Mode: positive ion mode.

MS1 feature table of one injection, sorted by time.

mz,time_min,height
142.964,0.10,1.6e1
115.967,0.11,9.1e0
135.948,0.12,1.8e1
117.935,0.14,3.0e1
143.960,0.15,2.2e1
139.968,0.16,1.3e1
135.945,0.18,1.3e1
258.890,0.19,1.9e1
262.858,0.19,8.5e0
145.935,0.20,3.1e1
186.959,0.24,2.8e1
118.943,0.26,1.7e1
145.935,0.27,3.0e1
139.961,0.29,1.2e1
143.963,0.30,2.4e1
114.971,0.31,1.3e1
258.885,0.32,1.2e1
143.960,0.37,2.1e1
135.949,0.38,1.7e1
135.945,0.39,1.4e1
139.974,0.40,1.2e1
193.921,0.41,9.1e0
182.969,0.42,8.4e0
145.929,0.44,2.3e1
143.965,0.45,1.7e1
114.975,0.45,8.6e0
112.957,0.47,1.5e1
241.884,0.48,1.1e1
117.936,0.49,3.0e1
135.947,0.49,1.4e1
156.973,0.49,1.1e1
111.030,0.51,9.1e0
145.933,0.52,2.6e1
112.959,0.55,1.3e1
258.895,0.56,1.1e1
142.969,0.56,1.1e1
143.965,0.58,2.6e1
107.950,0.58,1.2e1
118.941,0.58,1.3e1
102.091,0.58,9.1e0
111.025,0.58,8.4e0
163.941,0.61,1.0e1
130.968,0.63,4.1e1
139.964,0.64,1.1e1
186.956,0.65,1.7e1
146.169,0.69,2.5e1
156.016,0.69,1.9e1
296.945,0.70,4.9e1
445.833,0.70,4.8e1
300.904,0.70,4.7e1
412.923,0.70,4.4e1
451.899,0.70,3.6e1
446.828,0.70,3.3e1
645.843,0.70,2.9e1
116.986,0.70,2.8e1
123.042,0.70,2.6e1
497.912,0.70,2.1e1
105.962,0.70,1.1e1
133.000,0.71,3.7e1
612.884,0.71,3.3e1
152.041,0.71,2.9e1
584.889,0.71,2.7e1
130.020,0.71,2.3e1
703.787,0.71,2.2e1
203.918,0.71,2.2e1
107.003,0.71,1.0e1
105.006,0.72,3.2e1
115.992,0.72,2.6e1
298.943,0.72,2.4e1
475.782,0.73,2.4e1
203.922,0.73,2.0e1
1159.501,0.78,4.9e1
1015.550,0.78,4.8e1
1244.459,0.78,4.7e1
1178.461,0.79,5.0e1
1167.491,0.79,4.1e1
1326.389,0.80,5.1e1
1312.425,0.80,4.6e1
1572.312,0.80,3.9e1
202.953,0.86,2.1e1
130.967,0.87,2.1e1
418.923,0.87,1.6e1
214.846,0.88,1.3e1
221.027,0.88,1.3e1
351.076,0.93,3.4e1
305.140,0.93,1.6e1
414.045,0.94,5.1e1
115.039,0.94,3.2e1
134.044,0.94,3.2e1
187.109,0.94,3.0e1
112.052,0.95,4.5e1
271.081,0.95,4.3e1
109.027,0.95,3.9e1
360.147,0.95,3.1e1
867.776,0.95,3.0e1
204.088,0.95,2.7e1
338.104,0.95,1.6e1
541.639,0.96,3.8e1
494.014,0.96,2.2e1
225.019,0.96,1.8e1
